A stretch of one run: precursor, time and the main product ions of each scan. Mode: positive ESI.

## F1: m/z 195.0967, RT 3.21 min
195.096:100 180.091:12 133.080:10 183.072:9 107.079:8 123.057:6 166.096:6 151.095:6 168.135:6 186.085:6 179.105:5

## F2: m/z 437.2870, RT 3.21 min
437.288:100 435.237:58 435.153:5 319.151:5 189.128:4 233.085:3 153.087:3 126.049:2 163.109:2 251.128:2

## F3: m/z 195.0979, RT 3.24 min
195.096:100 185.080:13 170.070:12 181.032:12 183.068:11 81.060:11 108.043:11 153.124:9 166.082:9 97.095:8 137.053:8 163.063:8 99.040:8 149.095:8 150.132:7 146.085:6 107.079:6 184.056:6 193.064:6 135.113:6 154.956:6 133.085:5

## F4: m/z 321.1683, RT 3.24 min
321.168:100 319.154:22 319.182:15 203.064:10 303.153:7 319.085:5 306.184:5 261.108:5 282.762:4 285.162:4 108.038:4 179.108:4 285.071:4 184.056:4 209.113:4 159.096:4 123.036:3 120.009:3 275.165:3 245.113:3 250.150:3 189.091:3 237.143:3 240.095:3 244.179:3 249.987:3 281.067:3 151.073:3 155.083:3 225.101:3 303.190:3 153.092:3 157.116:3 161.091:3 274.186:3 275.127:3

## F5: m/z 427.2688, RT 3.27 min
427.269:100 425.213:46 425.251:32 409.244:19 141.088:14 169.121:14 391.209:10 341.700:9 209.114:8 374.183:8 395.238:8 425.301:7 85.035:7 127.071:7 207.089:7 251.155:7 321.162:7 329.047:7 367.207:7 409.285:7 151.074:7 259.086:7 282.120:7 313.132:7 349.178:7 87.037:6 165.087:6 198.073:6 315.679:6 351.211:6 365.123:6 327.218:6 211.135:6 285.170:6 341.234:6 413.067:6

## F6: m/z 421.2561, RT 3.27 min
421.256:100 419.240:53 269.136:5 307.151:4 249.144:4 246.114:3 305.136:3 83.080:3 367.256:3 209.128:3 222.151:3 306.155:3 305.167:3 403.207:3 237.112:3 332.928:3 375.214:3 183.097:3 341.177:3 375.255:3 404.244:3 162.992:3 169.121:3 193.120:3 257.060:3 342.098:3 351.138:3 127.152:2 227.136:2 235.125:2 271.080:2 339.654:2 346.173:2 335.174:2 351.216:2 403.260:2

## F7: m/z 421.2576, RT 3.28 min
421.253:100 419.237:40 419.205:19 163.073:4 319.146:4 307.167:4 403.248:4 247.099:4 405.269:4 264.131:3 371.251:3 193.134:3 248.185:3 295.160:3 363.219:3 375.236:3 159.100:3 174.084:3 191.106:3 283.143:3 209.079:3 235.154:3 243.138:3 261.173:3 123.036:3 401.216:3 155.108:3 347.180:3 121.096:3 148.104:3 350.877:2 382.217:2 167.139:2 237.081:2 351.205:2 384.222:2

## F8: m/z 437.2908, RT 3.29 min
437.287:100 435.237:55 435.272:39 278.179:3 295.149:3 419.273:3 155.098:2

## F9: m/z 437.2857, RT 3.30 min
437.286:100 435.235:72 435.272:30 419.270:6 251.163:3

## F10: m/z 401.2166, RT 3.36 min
387.236:100 175.092:72 245.135:66 189.107:64 157.082:55 399.216:53 125.092:50 227.125:48 383.204:46 217.139:43 369.224:42 213.110:41 163.074:38 399.310:36 171.101:31 151.104:30 111.076:30 385.265:29 159.116:26 265.174:26 277.184:26 363.256:25 364.216:24 195.135:23 240.028:23 211.090:22 383.011:21 205.050:21 217.086:21 316.872:21 89.055:20 247.168:20 345.164:19 319.235:18 327.165:18 367.102:18

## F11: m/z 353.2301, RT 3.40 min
353.229:100 351.212:13 151.111:2 337.198:2 237.090:2 131.097:1 167.098:1 339.162:1 101.057:1 332.662:1 293.157:1 97.059:1 217.070:1 168.145:1 185.066:1 195.103:1 258.087:1 268.083:1 122.063:1 161.131:1 333.195:1 273.129:1 207.108:1 271.154:1 296.073:1 123.076:1 207.137:1 259.200:1 267.126:1 335.221:1 100.044:1 125.083:1 99.070:1 196.120:1 224.095:1 260.116:1

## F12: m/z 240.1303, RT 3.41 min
163.072:100 105.028:23 164.075:12 117.087:9

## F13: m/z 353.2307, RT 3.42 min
353.229:100 351.209:48 180.066:7 343.181:7 258.093:5 213.093:5 135.078:5 149.048:5 234.125:5 238.094:5 257.180:5 315.196:5 107.081:5 196.090:5 211.174:5 124.087:4 240.119:4 225.143:4 123.046:4 338.211:4 93.062:4 207.057:4 215.138:4 224.099:4 303.159:4 165.100:4 218.071:4 332.032:4 156.008:4 199.146:4 250.122:4 81.056:3 200.106:3 283.810:3 338.140:3 99.043:3

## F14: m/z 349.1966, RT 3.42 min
349.198:100 347.182:14 347.143:9 291.156:6 295.229:4 193.118:3 139.107:3 250.151:3 258.099:3 173.135:3 197.081:3 208.088:3 217.194:3 89.053:3 85.061:3 219.101:3 294.213:3 185.094:2 192.106:2 330.176:2 108.078:2 173.116:2 183.100:2 312.229:2 113.092:2 191.122:2 232.118:2 305.160:2 141.123:2 190.163:2 243.172:2 278.070:2 311.084:2 329.208:2 133.052:2 99.079:2

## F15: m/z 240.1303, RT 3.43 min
163.072:100 105.028:19 117.086:13 164.076:9

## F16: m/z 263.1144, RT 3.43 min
261.108:100 263.116:26

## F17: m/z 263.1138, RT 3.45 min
261.109:100 263.114:34

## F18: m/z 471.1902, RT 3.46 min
261.109:100 471.184:26 233.081:14 262.116:14 469.270:11 299.143:8 319.111:8 424.138:8 249.186:7 95.045:7 245.073:6 429.259:6 175.039:6 265.099:6 189.113:6 429.076:6 177.013:6 317.150:6 414.260:6 229.189:6 376.118:6 451.293:6 127.074:5 311.138:5 377.189:5 221.119:5 259.166:5 297.114:5 395.140:5 137.087:5 157.011:5 309.204:5 469.340:5 215.142:5 247.092:5 260.796:5

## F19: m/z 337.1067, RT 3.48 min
337.105:100 335.215:13 335.180:12 127.071:2 187.104:2 236.097:2 233.155:2 205.123:2 243.102:2 335.150:2 202.091:2 227.127:2 245.093:2 319.190:2 223.144:2 311.119:2 267.132:1 321.105:1 137.089:1 199.140:1 203.080:1 224.084:1 239.051:1 289.146:1 159.028:1 170.109:1 107.083:1 183.085:1 193.034:1 147.108:1 303.150:1 277.144:1 329.173:1 175.146:1 241.108:1 275.016:1

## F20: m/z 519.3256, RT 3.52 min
519.324:100 517.278:74 517.214:19 403.210:14 345.190:14 499.301:12 261.107:11 224.082:11 283.114:10 165.126:9 307.133:9 400.220:9 158.103:9 463.297:9 219.131:9 501.285:9 503.284:9 497.208:8 351.083:8 405.267:8 123.042:8 296.175:8 306.136:8 319.155:8 465.693:8 508.278:7 193.134:7 264.163:7 444.284:7 156.107:7 332.985:7 402.176:7 140.075:7 191.067:7 199.157:7 267.162:7

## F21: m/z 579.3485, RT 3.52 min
579.349:100 577.335:67 337.103:10 267.153:10 463.272:10 576.314:6 464.266:6 465.279:5 543.376:5 563.356:5 379.265:5 521.298:5 261.107:4 123.039:4 218.985:3 461.263:3 523.328:3 187.104:3 251.159:3 391.238:3 424.232:3 435.166:3 436.229:3 534.216:3 387.198:3 201.132:3 206.079:3 323.138:3 338.121:3 559.345:3 235.131:3 519.314:3 522.304:3

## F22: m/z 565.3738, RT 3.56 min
563.355:100 565.370:94 562.344:10 563.278:9 365.199:6 351.212:6 449.297:5 343.177:5 363.208:5 447.297:4 562.270:4 447.264:4 508.327:4

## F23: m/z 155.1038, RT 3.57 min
109.096:100 155.100:58 137.094:44 110.095:9 113.958:8 131.967:8 109.063:7 111.065:6 82.068:5

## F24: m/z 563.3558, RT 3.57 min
563.356:100 561.339:44 293.177:8 507.326:7 505.319:7 233.074:6 337.098:5 403.240:5 249.144:4 177.087:4 351.182:4 435.236:4 445.268:4 447.267:4 449.287:4 335.185:4 381.212:4 257.120:4 290.167:4 350.213:4 361.233:3 317.127:3 560.348:3 554.240:3 555.107:3 561.258:3 207.130:3 212.142:3 503.302:3 334.148:3 400.220:3 368.216:3 377.188:3 393.210:3 263.099:3 353.159:3

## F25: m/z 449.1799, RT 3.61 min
449.178:100 429.253:21 447.274:20 447.237:13 227.125:11 241.145:10 133.059:9 333.097:7 276.194:6 203.127:5 411.235:4 245.134:4 351.209:4 123.037:3 413.249:3 279.126:3 259.149:3 433.242:3 228.126:3 342.091:3 412.238:3 280.123:3 185.112:3 430.288:3 155.103:2 235.127:2 189.123:2 265.168:2 431.256:2 163.068:2 291.168:2 447.181:2 121.102:2 173.108:2 126.097:2 129.047:2

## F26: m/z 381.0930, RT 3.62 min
381.096:100 379.209:62 233.077:24 135.114:17 237.104:16 379.164:16 123.074:15 215.137:11 235.037:11 107.076:11 351.019:11 152.075:10 328.006:10 173.127:10 252.106:10 243.139:10 343.226:10 361.216:10 141.043:9 251.087:9 278.150:9 379.272:9 161.128:8 169.098:8 199.099:8 307.125:8 318.182:8 125.089:8 175.104:8 275.841:8 283.112:8 345.201:8 365.196:8 365.236:8 213.163:8 267.106:8

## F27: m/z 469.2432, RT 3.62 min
469.241:100 467.264:19 227.125:8 249.149:7 466.276:7 93.065:7 329.198:6 233.087:5 418.031:5 303.093:5 418.300:5 201.121:5 241.075:5 261.106:5 209.103:4 212.085:4 251.086:4 337.727:4 258.115:4 345.204:4 374.252:4 403.731:4 111.078:4 293.183:4 377.223:4 434.320:4 179.114:4 193.157:4 159.057:3 408.140:3 408.183:3 466.771:3 293.145:3 347.088:3 135.107:3 147.112:3

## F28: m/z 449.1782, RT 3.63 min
449.178:100 447.236:11 447.268:10 333.093:6 429.243:6 351.212:4 259.152:4 433.252:4 241.147:3 307.147:3 133.064:3 373.022:2 283.178:2 165.089:2 430.245:2 307.093:2 274.106:2 446.262:2 333.204:2 334.172:2 233.118:2 447.190:2 249.161:2 288.188:2 292.163:2 89.056:2 438.184:2 439.275:2 233.078:2 265.106:2 334.096:2 250.157:2 147.040:2 209.070:2 242.148:2 444.665:2

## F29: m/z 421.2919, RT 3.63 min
419.242:100 421.289:95 419.268:70 419.209:37 249.148:26 149.061:12 233.117:11 317.212:10 98.103:10 389.238:9 357.021:9 174.073:9 345.240:9 109.059:8 227.122:8 135.076:8 145.097:8 177.028:8 234.116:7 331.666:7 341.243:7 111.079:7 238.077:7 287.136:7 411.231:7 159.113:7 167.085:7 212.080:7 247.086:7 303.106:7 321.170:7 383.249:7 131.044:6 151.075:6 231.120:6 295.153:6

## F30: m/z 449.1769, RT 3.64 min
449.179:100 149.054:43 447.270:39 447.238:31 89.053:12 149.019:11 193.084:10 352.214:9 215.102:8 150.030:7 259.167:6 446.259:6 331.153:6 207.131:6 215.141:5 223.147:5 237.068:5 359.358:5 125.051:5 179.108:5 283.159:5 311.150:5 419.757:5 261.109:5 281.152:5 365.178:5 150.061:5 133.045:4 369.201:4 209.111:4 151.071:4 245.210:4 429.249:4 173.133:4 192.113:4 292.149:4

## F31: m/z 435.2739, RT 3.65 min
435.270:100 433.257:39 433.222:16 319.187:5 245.139:4 167.057:3 253.111:3 303.153:3 309.144:3 363.277:2 279.169:2 324.791:2 277.178:2 415.245:2 247.149:2 183.091:2 137.126:2 306.248:2 333.208:2 112.071:2 293.143:2 296.160:2 399.247:2 415.202:2 290.143:2 347.194:2 171.103:2 234.116:2 298.152:2 303.112:2

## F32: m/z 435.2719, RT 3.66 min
435.270:100 433.257:39 319.185:7 250.165:3 274.142:2 432.226:2 195.124:2 345.200:2 225.105:2 195.000:2 384.741:2 357.219:2 183.088:2 215.019:2 396.221:2 417.182:2

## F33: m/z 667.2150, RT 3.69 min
353.099:100 337.102:37 354.103:17 665.437:12 337.196:10 338.103:9 335.187:9 664.416:8 663.391:6 437.259:6 609.265:6 351.173:5 309.162:5 517.202:5 664.330:5 665.353:5 355.204:5 209.134:5 353.230:5 385.236:5 465.194:5 246.259:4 353.180:4 390.224:4 443.209:4 629.338:4

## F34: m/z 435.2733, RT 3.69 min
435.271:100 433.257:30 319.191:5 227.125:4 163.068:3 183.102:3 377.228:3 294.183:3 237.107:3 173.130:3 249.144:2 375.216:2 291.200:2 369.167:2 189.084:2 135.081:2 417.238:2 193.075:2 279.147:2 289.134:2 127.073:2 361.191:2 248.138:2 260.130:2 397.265:2 416.175:2 416.204:2 285.143:2 308.216:2 326.138:2 353.039:2 395.718:2 228.133:2 229.153:2 326.944:2 345.727:2

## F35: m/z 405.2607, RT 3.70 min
405.260:100 403.247:68 385.234:9 107.079:9 291.680:8 332.143:7 372.266:7 403.167:7 337.105:6 119.095:6 217.084:6 219.088:6 378.998:6 221.146:5 139.073:5 309.195:5 387.236:5 165.118:5 248.116:5 353.128:5 123.104:5 221.107:5 269.165:5 293.214:5 307.128:5 181.081:5 279.154:5 381.141:5 297.082:5 374.201:5 382.128:5 186.123:4 215.106:4 99.044:4 157.098:4 163.072:4

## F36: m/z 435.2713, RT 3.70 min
435.271:100 433.255:32 319.191:7 287.110:3 149.058:3 377.225:3 418.257:3 417.257:3 228.068:2 312.066:2 378.232:2 426.089:2 191.104:2 264.126:2 335.184:2 338.209:2 220.084:2 260.133:2 235.072:2 261.192:2 219.066:2 273.155:2 391.207:2 432.242:2 177.048:2 263.150:2 245.174:2 333.185:2 351.185:2 106.036:2 126.026:2 133.080:2 139.073:2 229.070:2 249.108:2 283.130:2

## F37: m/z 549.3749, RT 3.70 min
549.376:100 547.361:79 547.292:40 337.100:32 546.353:13 355.213:12 373.210:9 529.305:9 157.084:9 277.176:8 387.211:8 402.215:8 530.291:8 531.305:7 359.204:7 515.308:7 293.177:7 338.092:7 511.254:6 234.083:6 173.091:6 450.250:6 433.206:6 233.079:6 401.213:6 171.071:5 265.128:5 535.324:5 103.072:5 227.127:5 366.169:5 185.098:5 251.186:5 365.682:5 253.154:5 335.182:5

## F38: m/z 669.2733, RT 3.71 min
669.270:100 337.100:22 609.254:16 353.100:16 667.350:15 549.229:8 666.354:7 610.261:7 354.098:7 667.413:5 666.419:5 324.233:4 225.113:4 351.181:4 459.235:4 338.138:3 355.107:3 483.255:3 489.214:3 339.104:3 429.180:3 508.930:3 464.373:3 490.196:3 339.205:3 383.203:3 229.160:3 338.113:3 437.113:3 133.094:3 389.230:3 609.308:3 189.132:3 305.152:3 157.085:3 281.167:3

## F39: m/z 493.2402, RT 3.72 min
493.241:100 491.265:12 490.356:5 305.134:4 125.090:4 490.248:3 95.044:3 490.288:3 93.064:3 291.179:3 191.107:3 249.112:3 491.349:2 224.104:2 274.799:2 473.252:2 306.148:2 475.242:2 183.100:2 253.139:2 473.291:2 478.298:2 117.062:2 148.119:2 207.088:2 469.229:2 151.084:2 439.246:2 461.354:2 275.139:2 309.172:2 315.164:2 419.256:2 475.182:2 327.192:1 335.138:1

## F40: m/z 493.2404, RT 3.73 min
493.241:100 491.298:32 490.260:11 491.217:9 393.265:6 143.105:6 271.154:5 191.101:5 223.089:5 263.149:5 293.168:5 380.448:4 417.267:4 478.273:4 132.058:4 370.025:4 249.103:4 93.060:3 124.987:3 420.231:3 241.088:3 249.148:3 261.101:3 335.193:3 352.161:3 418.158:3 161.126:3 234.117:3 321.175:3 325.674:3 123.016:3 177.085:3 298.033:3 105.027:3 135.105:3 397.300:3

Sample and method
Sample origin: Homo sapiens
Acquired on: maXis
Material: skin
Clinical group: healthy
Project: DrugMetabolism
